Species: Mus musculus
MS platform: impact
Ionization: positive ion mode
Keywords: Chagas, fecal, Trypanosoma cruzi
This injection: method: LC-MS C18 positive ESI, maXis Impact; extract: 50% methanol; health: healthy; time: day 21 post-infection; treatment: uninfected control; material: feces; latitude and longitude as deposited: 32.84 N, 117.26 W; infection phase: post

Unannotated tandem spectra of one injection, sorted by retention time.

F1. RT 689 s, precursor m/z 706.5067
peak,m/e,Abund (%)
1,703.2244,48
2,679.4584,74
3,621.4172,69
4,563.3779,62
5,525.3538,67
6,505.3343,73
7,496.3331,82
8,467.3101,100
9,447.2917,82
10,438.7903,50
11,438.2890,92
12,409.2700,87
13,389.2539,71
14,380.2475,79

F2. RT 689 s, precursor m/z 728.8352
peak,m/e,Abund (%)
1,726.8153,3
2,726.4916,5
3,726.1506,3
4,725.4960,4
5,725.1622,4
6,711.2223,6
7,710.9675,3
8,707.8173,4
9,707.4868,13
10,707.1546,31
11,707.0677,3
12,706.8201,76
13,706.4859,100
14,706.1503,78

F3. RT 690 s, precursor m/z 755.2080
peak,m/e,Abund (%)
1,752.5098,23
2,751.8414,24
3,751.5103,27
4,736.5113,21
5,736.1647,31
6,735.8425,59
7,735.4980,48
8,707.4857,17
9,707.1436,41
10,706.8158,72
11,706.4869,100
12,706.1566,81
13,511.3351,17
14,132.1052,25

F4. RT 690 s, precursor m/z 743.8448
peak,m/e,Abund (%)
1,740.8410,9
2,740.5104,14
3,740.1708,13
4,722.5032,6
5,722.1633,16
6,721.8309,41
7,721.4953,70
8,721.1617,100
9,720.8276,86
10,706.8224,4
11,706.4833,7
12,706.1467,7
13,132.1047,6
14,86.1019,4

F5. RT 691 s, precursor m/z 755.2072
peak,m/e,Abund (%)
1,753.5110,13
2,752.5213,13
3,751.5130,15
4,736.1716,20
5,735.8403,17
6,735.5014,36
7,707.1548,29
8,706.8210,100
9,706.4871,96
10,706.1517,74
11,453.3044,12
12,395.2531,14
13,157.1273,13
14,117.0963,15

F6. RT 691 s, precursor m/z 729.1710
peak,m/e,Abund (%)
1,726.8286,3
2,726.4940,3
3,726.1569,4
4,725.8318,4
5,725.4965,3
6,711.7186,2
7,711.2226,3
8,707.8210,5
9,707.4903,14
10,707.1536,35
11,706.8199,69
12,706.4852,100
13,706.1514,83
14,705.8123,1

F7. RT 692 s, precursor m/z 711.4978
peak,m/e,Abund (%)
1,708.4899,22
2,708.1591,50
3,707.8230,100
4,707.4866,23
5,707.1539,10
6,687.4712,10
7,687.1378,14
8,686.8032,11
9,467.3072,11
10,438.2924,11
11,409.2683,11
12,402.2654,11
13,380.2517,10
14,175.1366,8

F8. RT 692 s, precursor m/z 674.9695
peak,m/e,Abund (%)
1,672.7958,100
2,672.4461,77
3,663.6748,88
4,583.3914,81
5,467.3100,69

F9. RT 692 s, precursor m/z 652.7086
peak,m/e,Abund (%)
1,650.4398,39
2,649.4158,100
3,614.3945,44
4,581.3538,35
5,176.0695,38
6,157.1261,35
7,133.0896,46

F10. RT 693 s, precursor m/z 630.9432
peak,m/e,Abund (%)
1,629.4219,98
2,629.0939,64
3,628.7583,75
4,628.4265,100
5,533.8509,62
6,226.9560,100
7,90.9795,66

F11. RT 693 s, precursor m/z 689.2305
peak,m/e,Abund (%)
1,687.4713,55
2,687.1373,100
3,686.8024,64
4,686.4529,5
5,686.2029,7
6,685.9585,7
7,685.7027,10
8,679.4678,5
9,447.2919,4
10,389.2573,5
11,175.1360,4
12,117.0938,4
13,115.0812,4
14,108.0901,8

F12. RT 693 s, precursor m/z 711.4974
peak,m/e,Abund (%)
1,708.4921,14
2,708.1574,44
3,707.8201,100
4,707.4895,26
5,707.1526,11
6,692.4877,5
7,687.1386,7
8,686.8028,5
9,467.3125,5
10,460.7995,6
11,460.3059,6
12,431.7845,5
13,431.2803,9
14,402.2583,5

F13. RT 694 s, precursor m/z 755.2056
peak,m/e,Abund (%)
1,737.5071,17
2,709.4693,16
3,707.4787,16
4,707.1555,26
5,706.8160,66
6,706.4822,100
7,706.1459,79
8,540.3557,18
9,496.3255,24
10,482.3131,20
11,467.3092,26
12,438.2913,18
13,424.2756,22
14,409.2691,24

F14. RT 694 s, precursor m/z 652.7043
peak,m/e,Abund (%)
1,650.4177,35
2,649.9255,31
3,649.4185,100
4,563.3643,29
5,525.3518,27
6,496.3265,30
7,467.3064,29
8,438.7875,33
9,226.9530,29

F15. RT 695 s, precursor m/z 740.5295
peak,m/e,Abund (%)
1,737.4924,20
2,722.4769,10
3,722.1703,14
4,721.8351,29
5,721.4920,61
6,721.1592,98
7,720.8275,100
8,621.4193,11
9,505.3374,10
10,496.3296,13
11,389.2464,11
12,175.1356,13
13,132.1042,18
14,118.0891,15

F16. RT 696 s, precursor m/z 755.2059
peak,m/e,Abund (%)
1,737.4968,22
2,707.1503,43
3,706.8168,48
4,706.4824,100
5,706.1491,62
6,540.3492,22
7,511.3346,21
8,496.3260,23
9,467.3119,26
10,447.2914,22
11,424.2701,20
12,409.2690,29
13,389.2516,19
14,175.1360,21

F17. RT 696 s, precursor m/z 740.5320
peak,m/e,Abund (%)
1,738.5007,19
2,737.4926,32
3,722.4709,16
4,721.8250,32
5,721.4880,58
6,721.1577,100
7,720.8226,84
8,706.1440,19
9,496.3247,15
10,431.2788,17
11,351.2314,15
12,132.1058,43
13,117.0946,20
14,86.1001,21

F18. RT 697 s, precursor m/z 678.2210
peak,m/e,Abund (%)
1,676.1476,17
2,675.6878,23
3,675.4384,24
4,675.1946,28
5,674.9488,100
6,674.6974,51
7,674.5737,18
8,674.4592,17
9,663.9447,31
10,563.3646,19
11,554.3690,19
12,540.8542,18
13,468.2878,22
14,359.2230,18

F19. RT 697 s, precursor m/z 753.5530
peak,m/e,Abund (%)
1,751.0084,21
2,750.7483,24
3,750.5065,23
4,750.1765,25
5,707.1439,43
6,706.8199,63
7,706.4805,100
8,706.1498,95
9,621.4125,19
10,482.8163,18
11,482.3127,32
12,453.2989,21
13,424.2755,27
14,395.2529,24

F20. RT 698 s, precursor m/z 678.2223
peak,m/e,Abund (%)
1,676.4716,24
2,675.4676,42
3,675.2083,54
4,674.9529,37
5,674.6950,100
6,663.6922,35
7,584.3884,23
8,583.3882,32
9,504.3256,29
10,482.3212,33
11,446.2885,25
12,424.2657,29
13,177.1163,31
14,166.0930,31

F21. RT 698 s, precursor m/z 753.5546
peak,m/e,Abund (%)
1,751.2474,22
2,750.9996,29
3,750.7540,23
4,709.4630,24
5,707.1439,19
6,706.8132,54
7,706.4822,100
8,706.1484,64
9,679.4575,19
10,505.3356,26
11,496.3318,21
12,482.3164,18
13,467.3111,21
14,453.3014,22

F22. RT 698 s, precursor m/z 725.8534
peak,m/e,Abund (%)
1,722.7278,6
2,722.4824,9
3,722.2282,6
4,722.1638,9
5,721.8255,3
6,707.8333,3
7,707.4921,10
8,707.1549,31
9,706.8199,52
10,706.4828,96
11,706.3826,4
12,706.1488,100
13,496.8285,3
14,409.2696,3

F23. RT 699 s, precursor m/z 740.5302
peak,m/e,Abund (%)
1,737.5060,81
2,736.9993,77
3,736.7404,100
4,721.4949,69
5,721.1621,98
6,720.8254,94
7,525.3519,69
8,518.3403,66
9,460.3038,61
10,447.2898,74
11,438.2937,95
12,402.2582,80
13,389.2511,69
14,380.2429,63

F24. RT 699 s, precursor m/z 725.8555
peak,m/e,Abund (%)
1,722.9841,4
2,722.7311,6
3,722.4910,12
4,722.2292,7
5,722.1545,5
6,707.4893,10
7,707.1542,23
8,706.8206,57
9,706.7421,4
10,706.4847,100
11,706.3898,5
12,706.1516,98
13,496.3294,4
14,467.3143,6

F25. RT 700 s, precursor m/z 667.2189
peak,m/e,Abund (%)
1,665.4384,34
2,664.6883,21
3,664.4323,75
4,664.1913,31
5,664.1254,25
6,663.9450,100
7,663.6906,86
8,663.4540,21
9,652.6768,23
10,438.2762,17
11,410.2591,18
12,345.2057,18
13,226.9545,25
14,158.9705,17

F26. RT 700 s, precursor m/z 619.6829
peak,m/e,Abund (%)
1,617.4203,100
2,408.2665,62
3,226.9539,65

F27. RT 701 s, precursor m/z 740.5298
peak,m/e,Abund (%)
1,737.4987,100
2,737.2470,63
3,736.9925,68
4,736.7438,66
5,679.4663,44
6,525.3513,45
7,496.3361,56
8,489.3262,48
9,460.3063,51
10,438.2924,71
11,433.2800,43
12,431.2803,46
13,409.2714,55
14,375.2406,44

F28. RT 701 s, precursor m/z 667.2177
peak,m/e,Abund (%)
1,665.4477,53
2,664.4387,79
3,664.1931,86
4,664.1239,40
5,663.9468,100
6,663.7828,51
7,663.7003,100
8,663.4468,55
9,652.6783,40
10,519.3339,42
11,446.2925,55
12,445.2878,40
13,426.2788,49
14,226.9545,94

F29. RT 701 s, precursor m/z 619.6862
peak,m/e,Abund (%)
1,617.4547,100
2,540.0126,75
3,461.2837,64

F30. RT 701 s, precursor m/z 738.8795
peak,m/e,Abund (%)
1,737.2416,66
2,736.9955,100
3,736.7455,95
4,736.4932,82
5,736.1782,23
6,735.8342,36
7,735.5016,37
8,518.3512,20
9,489.3195,23
10,460.3028,36
11,438.2934,30
12,431.2856,20
13,409.2702,25
14,402.2611,28

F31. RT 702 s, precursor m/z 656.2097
peak,m/e,Abund (%)
1,653.9884,11
2,653.6957,19
3,653.4496,28
4,653.1853,35
5,652.9432,62
6,652.6915,100

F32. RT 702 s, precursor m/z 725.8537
peak,m/e,Abund (%)
1,722.4860,19
2,707.1568,23
3,706.8224,58
4,706.4893,100
5,706.1557,84
6,679.4644,15
7,525.3563,13
8,496.3336,17
9,467.3091,24
10,447.2989,21
11,438.2921,19
12,409.2677,14
13,389.2540,18
14,380.2495,15

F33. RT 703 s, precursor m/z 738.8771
peak,m/e,Abund (%)
1,737.2479,41
2,736.9958,93
3,736.7448,100
4,736.4943,51
5,736.1727,17
6,735.8324,17
7,735.5092,17
8,679.4584,18
9,496.3337,20
10,467.3128,20
11,460.3051,19
12,438.2923,19
13,431.2856,18
14,402.2636,18

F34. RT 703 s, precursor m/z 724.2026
peak,m/e,Abund (%)
1,722.4926,24
2,722.2305,24
3,721.9862,21
4,721.8330,26
5,721.4936,60
6,721.1641,100
7,720.8303,63
8,706.4860,42
9,706.1545,40
10,496.3361,26
11,467.3125,26
12,447.2969,23
13,438.2919,28
14,409.2686,24

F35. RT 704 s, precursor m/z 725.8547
peak,m/e,Abund (%)
1,706.8232,53
2,706.4885,86
3,706.1528,100
4,679.4639,39
5,554.3770,37
6,525.3566,44
7,496.3316,39
8,467.8141,39
9,467.3124,44
10,447.2929,39
11,438.7908,38
12,438.2928,55
13,409.2680,43
14,380.2491,51

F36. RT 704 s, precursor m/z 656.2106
peak,m/e,Abund (%)
1,654.4495,93
2,653.4479,77
3,653.1847,100
4,653.1448,48
5,652.9326,86
6,652.6923,96
7,540.8566,43
8,424.2669,45
9,176.0704,45

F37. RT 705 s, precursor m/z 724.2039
peak,m/e,Abund (%)
1,721.4959,73
2,721.1671,100
3,706.4849,47
4,706.1551,51
5,679.4661,48
6,525.3547,50
7,505.3363,57
8,496.3341,81
9,467.3124,97
10,447.2921,52
11,438.2901,80
12,409.2736,77
13,389.2536,64
14,380.2501,50

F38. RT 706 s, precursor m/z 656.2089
peak,m/e,Abund (%)
1,654.4208,53
2,653.1819,59
3,652.9456,84
4,652.6929,100
5,540.3567,63
6,504.3340,51
7,483.3071,47
8,431.2834,53
9,395.7488,42
10,388.2407,51
11,380.2536,59
12,158.9675,45

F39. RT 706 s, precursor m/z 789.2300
peak,m/e,Abund (%)
1,786.8857,19
2,786.5441,18
3,769.8690,19
4,741.1819,32
5,740.8413,80
6,740.5145,100
7,740.1853,37
8,726.1653,39
9,725.8397,58
10,725.4901,45
11,504.8296,18
12,504.3257,27
13,388.2435,16
14,132.1064,23

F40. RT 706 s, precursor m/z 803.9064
peak,m/e,Abund (%)
1,789.2094,29
2,755.5228,50
3,740.8353,44
4,740.5183,75
5,740.1784,71
6,726.5043,58
7,726.1689,41
8,725.8370,100
9,725.4924,52
10,497.3236,34
11,468.3019,30
12,431.2859,29
13,410.2600,30
14,117.0938,35

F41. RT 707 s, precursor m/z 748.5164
peak,m/e,Abund (%)
1,746.1812,2
2,745.8387,8
3,745.4998,5
4,727.4998,2
5,727.1707,3
6,726.8378,13
7,726.5053,37
8,726.3370,2
9,726.1706,62
10,726.0153,2
11,725.8352,100
12,725.7156,2
13,725.5018,84
14,157.1264,2

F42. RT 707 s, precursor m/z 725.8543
peak,m/e,Abund (%)
1,679.4600,48
2,621.4207,50
3,563.3776,36
4,554.3710,37
5,525.3529,67
6,505.3366,43
7,496.3318,64
8,467.8134,38
9,467.3108,82
10,447.2927,58
11,438.2909,100
12,409.2708,73
13,389.2520,39
14,380.2491,43

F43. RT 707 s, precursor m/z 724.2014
peak,m/e,Abund (%)
1,679.4601,79
2,621.4180,55
3,583.3923,50
4,563.3793,46
5,554.3769,58
6,525.3555,62
7,505.3393,57
8,496.8357,55
9,496.3319,69
10,467.3123,100
11,447.2968,74
12,438.7917,68
13,438.2913,83
14,409.2698,75

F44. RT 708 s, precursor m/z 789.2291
peak,m/e,Abund (%)
1,786.5623,26
2,741.5173,36
3,741.1871,41
4,740.8422,97
5,740.5138,78
6,740.1753,79
7,726.5114,30
8,726.1730,38
9,725.8332,70
10,725.5009,100
11,533.3467,24
12,504.3356,33
13,446.2855,24
14,117.0973,35

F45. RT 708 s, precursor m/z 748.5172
peak,m/e,Abund (%)
1,746.1667,2
2,745.8257,2
3,745.5024,4
4,745.1966,1
5,728.5030,1
6,727.5071,1
7,727.1762,4
8,726.8394,14
9,726.5050,30
10,726.3385,1
11,726.1690,63
12,726.0498,1
13,725.8340,94
14,725.5027,100

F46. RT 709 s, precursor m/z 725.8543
peak,m/e,Abund (%)
1,679.4593,59
2,621.4233,43
3,554.3766,62
4,525.3564,71
5,505.3368,50
6,496.8328,45
7,496.3350,100
8,467.8133,45
9,467.3128,91
10,447.2970,76
11,438.2923,99
12,409.2704,75
13,389.2536,62
14,380.2496,48

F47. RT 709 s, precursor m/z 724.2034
peak,m/e,Abund (%)
1,679.4604,78
2,621.4222,66
3,563.3796,57
4,525.3535,67
5,505.3365,69
6,496.8316,52
7,496.3320,65
8,467.8120,60
9,467.3130,78
10,447.2941,73
11,438.2916,100
12,409.2696,61
13,389.2521,63
14,380.2503,65

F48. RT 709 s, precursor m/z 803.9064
peak,m/e,Abund (%)
1,795.5549,24
2,789.2197,36
3,774.8788,25
4,741.1946,34
5,740.5071,57
6,740.1760,36
7,726.5085,49
8,726.1700,72
9,725.8428,62
10,725.5020,100
11,526.3482,32
12,468.2985,34
13,226.9556,37
14,186.1298,28

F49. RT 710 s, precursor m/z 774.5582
peak,m/e,Abund (%)
1,772.5203,9
2,771.8683,11
3,755.1829,18
4,754.8625,17
5,726.8400,20
6,726.5090,26
7,726.1747,80
8,725.8334,100
9,725.4977,74
10,679.4684,10
11,511.3402,12
12,467.8077,15
13,438.2908,9
14,409.7728,12

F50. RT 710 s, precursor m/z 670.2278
peak,m/e,Abund (%)
1,668.4527,4
2,668.2048,7
3,667.9498,18
4,667.8164,2
5,667.7007,35
6,667.4475,63
7,667.3658,2
8,667.1992,100
9,667.0637,2
10,666.9481,48
11,656.7135,2
12,656.4487,2
13,656.1904,3
14,655.9423,4

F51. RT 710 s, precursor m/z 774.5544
peak,m/e,Abund (%)
1,755.5354,9
2,755.1927,14
3,754.8529,12
4,726.8412,13
5,726.5053,27
6,726.1716,58
7,725.8353,100
8,725.4995,79
9,679.4647,13
10,598.3981,9
11,453.2967,9
12,438.2867,10
13,157.1070,9
14,117.0959,13

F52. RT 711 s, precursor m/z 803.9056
peak,m/e,Abund (%)
1,774.5349,37
2,774.1861,33
3,740.8488,44
4,726.5108,52
5,726.1681,62
6,725.8342,100
7,725.4996,59

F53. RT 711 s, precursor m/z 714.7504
peak,m/e,Abund (%)
1,554.3741,78
2,525.3531,77
3,505.3363,49
4,496.3329,100
5,467.8164,44
6,467.3128,94
7,447.2928,80
8,438.7890,48
9,438.2905,79
10,409.7709,45
11,409.2682,89
12,389.2524,43
13,380.2477,63
14,117.0945,42

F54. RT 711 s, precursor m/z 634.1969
peak,m/e,Abund (%)
1,632.4423,35
2,631.4459,37
3,631.1887,45
4,630.9256,100
5,630.6830,41
6,226.9562,40
7,90.9785,34

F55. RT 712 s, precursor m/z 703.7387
peak,m/e,Abund (%)
1,702.1328,38
2,701.8162,60
3,701.4739,68
4,700.9615,43
5,700.7211,100
6,700.4689,72
7,700.2235,80
8,699.9718,40
9,689.2285,34
10,570.3576,35
11,226.9559,99

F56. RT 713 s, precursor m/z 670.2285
peak,m/e,Abund (%)
1,668.4636,3
2,668.2072,4
3,667.9512,27
4,667.7857,3
5,667.7000,48
6,667.5883,3
7,667.4484,73
8,667.2978,2
9,667.1988,100
10,666.9476,44
11,666.7097,4
12,656.4442,4
13,656.1864,5
14,655.9378,2

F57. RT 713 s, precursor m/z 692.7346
peak,m/e,Abund (%)
1,689.9625,45
2,689.7083,74
3,689.4590,96
4,689.2112,100
5,688.9512,25
6,681.4600,16
7,678.7202,17
8,678.4625,33
9,678.2070,39
10,677.9464,18
11,656.1912,17
12,226.9537,17

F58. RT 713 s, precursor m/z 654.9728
peak,m/e,Abund (%)
1,651.4318,61
2,621.9041,71
3,525.3531,98
4,494.0008,83
5,489.3167,71
6,482.3164,76
7,409.7717,100
8,402.2548,62
9,226.9529,63

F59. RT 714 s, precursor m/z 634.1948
peak,m/e,Abund (%)
1,631.4575,59
2,446.2973,42
3,431.2779,42
4,226.9501,100

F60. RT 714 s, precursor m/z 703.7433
peak,m/e,Abund (%)
1,701.4756,85
2,700.7122,81
3,700.4596,78
4,700.2313,65
5,689.2100,74
6,664.4401,65
7,226.9500,100

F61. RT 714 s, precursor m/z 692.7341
peak,m/e,Abund (%)
1,689.9711,21
2,689.7134,48
3,689.4603,99
4,689.2121,100
5,679.4589,17
6,678.4629,23
7,678.2104,24
8,548.3523,17
9,525.3416,20
10,461.3062,17
11,446.2941,17
12,387.2547,17

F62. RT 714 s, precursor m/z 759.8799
peak,m/e,Abund (%)
1,741.8565,11
2,741.1755,30
3,740.8428,75
4,740.5074,100
5,740.1749,76
6,737.5084,10
7,715.2505,10
8,679.4615,16
9,563.3768,10
10,525.3551,11
11,438.8005,15
12,380.2490,14
13,175.1368,10
14,132.1070,20

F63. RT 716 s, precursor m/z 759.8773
peak,m/e,Abund (%)
1,741.5090,17
2,741.1771,30
3,740.8422,54
4,740.5070,95
5,740.1766,100
6,737.5109,19
7,496.3289,17
8,489.3231,22
9,433.2808,17
10,431.2772,18
11,409.2671,22
12,351.2205,17
13,186.1277,17
14,132.1046,27

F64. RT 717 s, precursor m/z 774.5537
peak,m/e,Abund (%)
1,773.0108,26
2,772.5152,31
3,726.8419,27
4,726.5062,28
5,726.1649,59
6,725.8360,88
7,725.5005,100
8,679.4579,23
9,496.3329,25
10,482.3214,25
11,438.2906,25
12,424.2761,31
13,409.2685,33
14,186.1284,26

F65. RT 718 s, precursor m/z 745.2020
peak,m/e,Abund (%)
1,743.2440,2
2,742.9907,3
3,742.5029,3
4,741.8452,3
5,741.5138,8
6,741.1774,3
7,726.8377,10
8,726.5012,24
9,726.1687,62
10,725.9885,4
11,725.8359,100
12,725.7282,5
13,725.4996,90
14,409.2736,2

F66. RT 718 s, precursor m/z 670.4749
peak,m/e,Abund (%)
1,668.7101,5
2,668.4489,7
3,668.2033,8
4,667.9495,24
5,667.7007,34
6,667.4497,100
7,667.3953,9
8,667.1984,79
9,667.1166,6
10,666.9488,60
11,656.4475,8
12,656.1941,19
13,655.9447,10
14,226.9547,5

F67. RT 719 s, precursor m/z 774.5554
peak,m/e,Abund (%)
1,773.0158,48
2,726.8334,26
3,726.4993,36
4,726.1680,61
5,725.8325,100
6,725.4951,65
7,540.3570,40
8,511.3326,31
9,482.3134,27
10,467.3115,27
11,424.2782,31
12,419.2624,31
13,409.2695,28
14,172.1112,27

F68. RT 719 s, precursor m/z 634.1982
peak,m/e,Abund (%)
1,631.4164,42
2,630.1788,37
3,490.3121,37
4,273.1905,38
5,226.9525,100
6,158.9670,58
7,133.0894,40

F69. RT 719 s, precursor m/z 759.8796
peak,m/e,Abund (%)
1,740.5114,100
2,740.1675,61
3,737.4985,58
4,525.3596,66
5,505.3388,66
6,489.3214,74
7,460.3008,61
8,438.7915,49
9,438.2882,83
10,431.2825,68
11,409.2707,70
12,402.2615,73
13,389.2554,52
14,380.2491,55

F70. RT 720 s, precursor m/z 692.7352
peak,m/e,Abund (%)
1,690.4372,57
2,689.9753,62
3,689.7118,69
4,689.4581,55
5,689.2130,90
6,681.9634,53
7,678.9496,61
8,656.4364,61
9,525.3465,65
10,496.3297,52
11,483.3097,100
12,439.2819,69
13,438.7954,52
14,417.2736,78

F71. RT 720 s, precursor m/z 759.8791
peak,m/e,Abund (%)
1,740.5018,74
2,554.3710,58
3,547.8660,63
4,496.8334,49
5,489.3249,100
6,467.3098,69
7,460.3029,76
8,447.2953,64
9,438.7914,58
10,438.2873,62
11,431.2812,57
12,402.2663,50
13,380.2505,63
14,175.1380,63

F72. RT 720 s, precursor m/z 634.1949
peak,m/e,Abund (%)
1,632.4390,72
2,631.4422,59
3,554.3655,36
4,490.3209,41
5,226.9540,100
6,158.9698,47

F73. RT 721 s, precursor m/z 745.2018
peak,m/e,Abund (%)
1,743.0104,7
2,741.5181,7
3,737.4996,7
4,726.8353,8
5,726.5046,37
6,726.1671,57
7,725.8310,100
8,725.7299,9
9,725.4988,88
10,679.4621,6
11,467.3126,12
12,438.2851,9
13,409.2675,7
14,351.2278,7

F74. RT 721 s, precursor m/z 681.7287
peak,m/e,Abund (%)
1,679.4633,99
2,678.9360,52
3,678.4620,69
4,678.2143,100
5,677.9445,36
6,667.4384,29
7,645.4413,29
8,599.3962,27
9,584.3925,27
10,577.8809,27
11,519.3340,29
12,403.2494,31
13,176.0646,30
14,158.9637,27

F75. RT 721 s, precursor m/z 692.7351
peak,m/e,Abund (%)
1,690.4641,61
2,689.7130,59
3,689.5082,60
4,689.4562,69
5,689.2082,68
6,681.4615,100
7,613.4121,64
8,497.3253,49
9,483.3111,52
10,454.2917,48
11,453.2940,58
12,389.2428,59
13,226.9534,52
14,218.9195,54

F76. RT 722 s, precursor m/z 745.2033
peak,m/e,Abund (%)
1,743.5038,10
2,743.2604,13
3,737.5057,12
4,726.8357,11
5,726.5001,31
6,726.1688,58
7,725.8328,100
8,725.4977,95
9,496.3302,17
10,467.3089,15
11,438.2924,14
12,409.2650,13
13,380.2505,12
14,117.0955,11

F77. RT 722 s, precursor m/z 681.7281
peak,m/e,Abund (%)
1,679.4573,100
2,679.2194,31
3,678.7014,25
4,678.4424,69
5,678.2076,45
6,677.9415,28
7,667.4451,30
8,667.2007,28
9,645.1698,25
10,562.3690,25
11,475.3125,26
12,226.9520,27
13,99.0867,26
14,90.9808,29

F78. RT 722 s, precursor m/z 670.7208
peak,m/e,Abund (%)
1,668.1277,14
2,667.9498,20
3,667.7965,12
4,667.6983,53
5,667.4474,100
6,667.1924,94
7,666.9395,12
8,656.6855,14
9,656.4358,32
10,634.4341,11
11,634.1771,14
12,562.3676,12
13,533.3484,11
14,526.3389,20

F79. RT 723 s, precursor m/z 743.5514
peak,m/e,Abund (%)
1,741.5032,23
2,741.1805,22
3,740.9879,16
4,740.8424,42
5,740.7430,30
6,740.5019,100
7,740.2441,63
8,740.1759,46
9,739.9951,34
10,726.1691,27
11,725.8318,58
12,725.4942,70
13,679.4616,17
14,496.3359,16

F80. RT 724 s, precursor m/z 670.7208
peak,m/e,Abund (%)
1,668.4551,26
2,667.9418,25
3,667.7831,45
4,667.6896,54
5,667.4446,100
6,667.1909,92
7,656.6993,20
8,656.4327,21
9,656.1993,19
10,655.9357,36
11,548.3563,17
12,504.3275,17
13,468.3006,17
14,99.0826,19

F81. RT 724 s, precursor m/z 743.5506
peak,m/e,Abund (%)
1,740.9921,17
2,740.8372,47
3,740.7435,42
4,740.4958,100
5,740.2415,60
6,740.1737,27
7,739.9943,34
8,726.1596,16
9,725.8311,36
10,725.4909,39
11,496.3291,19
12,467.3114,20
13,438.2877,19
14,409.2672,16

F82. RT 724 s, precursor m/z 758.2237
peak,m/e,Abund (%)
1,755.0063,54
2,754.5048,71
3,740.4910,81
4,740.2465,100
5,739.9929,58
6,489.8205,52
7,489.3214,62
8,460.3015,78
9,438.2861,67
10,431.2787,60
11,409.2702,70
12,402.2637,58
13,373.2416,52
14,226.9542,52

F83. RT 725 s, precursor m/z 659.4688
peak,m/e,Abund (%)
1,657.1973,13
2,656.9415,11
3,656.6919,41
4,656.4368,100
5,656.1855,88
6,655.9343,52
7,645.6870,8
8,645.4321,7
9,645.1799,13
10,644.9291,17
11,409.2684,7
12,389.2550,6
13,226.9538,6
14,216.9253,11

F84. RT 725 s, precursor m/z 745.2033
peak,m/e,Abund (%)
1,743.2496,32
2,726.1672,50
3,725.8329,100
4,725.4966,98
5,679.4594,33
6,621.4191,33
7,563.3776,30
8,554.3730,34
9,525.3522,32
10,496.3318,38
11,467.3059,50
12,447.2900,32
13,438.2869,50
14,409.2678,49

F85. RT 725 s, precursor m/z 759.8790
peak,m/e,Abund (%)
1,745.1836,99
2,744.8486,71
3,740.4974,91
4,679.4612,52
5,547.3627,53
6,525.3474,75
7,518.3474,66
8,496.8334,49
9,489.3277,83
10,467.3108,100
11,460.3015,69
12,438.2888,58
13,431.2780,91
14,409.2674,60

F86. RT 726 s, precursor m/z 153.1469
peak,m/e,Abund (%)
1,125.1126,100
2,111.0949,62
3,109.0796,29
4,96.0840,94

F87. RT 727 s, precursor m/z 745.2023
peak,m/e,Abund (%)
1,743.2515,49
2,737.4983,50
3,729.2372,46
4,725.8355,86
5,725.4975,100
6,563.3750,45
7,525.3500,55
8,496.3286,80
9,467.3093,69
10,447.2958,55
11,438.2887,72
12,409.2702,60
13,389.2504,47
14,380.2464,50

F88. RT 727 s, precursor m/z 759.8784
peak,m/e,Abund (%)
1,745.5144,57
2,745.1819,79
3,744.8428,70
4,740.4974,100
5,740.2463,61
6,739.9885,53
7,496.3334,51
8,489.3218,95
9,467.3106,73
10,460.3040,58
11,438.2875,73
12,431.2868,52
13,409.2724,61
14,402.2622,54

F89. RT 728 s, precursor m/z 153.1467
peak,m/e,Abund (%)
1,136.1008,44
2,125.1114,45
3,124.0907,23
4,123.0941,55
5,111.0942,68
6,111.0655,31
7,96.0844,100

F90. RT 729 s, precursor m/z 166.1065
peak,m/e,Abund (%)
1,148.0913,8
2,125.0766,6
3,124.0900,100
4,123.0949,16
5,120.0834,5
6,109.0817,9
7,107.0647,10
8,106.0730,6
9,103.0572,7
10,83.0650,16

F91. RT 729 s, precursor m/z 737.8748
peak,m/e,Abund (%)
1,554.3739,56
2,525.8541,45
3,525.3542,57
4,496.8333,40
5,496.3330,82
6,467.8122,40
7,467.3113,100
8,447.2941,55
9,438.7890,43
10,438.2900,97
11,409.7705,42
12,409.2681,99
13,389.2567,43
14,380.2472,48
